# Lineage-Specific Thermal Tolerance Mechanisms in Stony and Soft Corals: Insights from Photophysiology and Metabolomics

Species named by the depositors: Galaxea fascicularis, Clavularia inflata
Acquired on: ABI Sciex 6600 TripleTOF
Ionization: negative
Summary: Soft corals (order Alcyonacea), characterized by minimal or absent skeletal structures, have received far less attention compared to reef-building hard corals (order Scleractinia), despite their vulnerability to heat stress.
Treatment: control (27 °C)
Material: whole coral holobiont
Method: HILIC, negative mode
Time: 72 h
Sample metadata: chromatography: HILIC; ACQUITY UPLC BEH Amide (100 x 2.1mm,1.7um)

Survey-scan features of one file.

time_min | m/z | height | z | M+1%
3.27 | 678.281 | 6.8e3 | - | -
3.27 | 662.303 | 4.6e3 | 1 | 45
3.27 | 536.268 | 4.3e3 | 1 | 34
3.27 | 500.298 | 3.6e3 | - | -
3.27 | 436.907 | 3.5e3 | 1 | 26
3.27 | 496.249 | 3.0e3 | - | -
3.27 | 385.244 | 2.5e3 | - | -
3.27 | 694.255 | 2.4e3 | - | -
3.27 | 411.081 | 2.0e3 | - | -
3.28 | 306.119 | 2.1e4 | 1 | 14
3.28 | 308.150 | 4.8e3 | - | -
3.28 | 219.175 | 3.5e3 | - | -
3.28 | 275.103 | 2.0e3 | - | -
3.28 | 231.087 | 2.0e3 | - | -
3.28 | 263.114 | 1.8e3 | - | -
3.29 | 268.050 | 1.8e3 | - | -
3.30 | 226.083 | 1.1e4 | 1 | 11
3.31 | 190.036 | 2.0e4 | - | -
3.31 | 305.019 | 3.2e3 | - | -
3.31 | 160.023 | 3.0e3 | - | -
3.31 | 128.035 | 2.1e3 | - | -
3.32 | 147.030 | 6.9e3 | 1 | 7
3.33 | 785.396 | 2.0e4 | 1 | 42
3.34 | 523.149 | 1.5e4 | 1 | 28
3.34 | 725.375 | 1.3e4 | 1 | 44
3.34 | 229.021 | 4.1e3 | - | -
3.34 | 788.370 | 3.9e3 | - | -
3.34 | 378.997 | 2.4e3 | - | -
3.34 | 387.009 | 2.1e3 | - | -
3.35 | 236.067 | 2.6e4 | 1 | 10
3.35 | 236.992 | 1.1e4 | - | -
3.35 | 303.025 | 4.4e3 | - | -
3.35 | 261.028 | 3.8e3 | - | -
3.35 | 346.037 | 2.0e3 | - | -
3.36 | 155.002 | 3.6e4 | - | -
3.38 | 343.037 | 2.4e4 | - | -
3.38 | 327.069 | 9.3e3 | 1 | 23
3.38 | 227.067 | 7.0e3 | - | -
3.38 | 229.181 | 5.5e3 | 1 | 13
3.38 | 403.066 | 4.6e3 | - | -
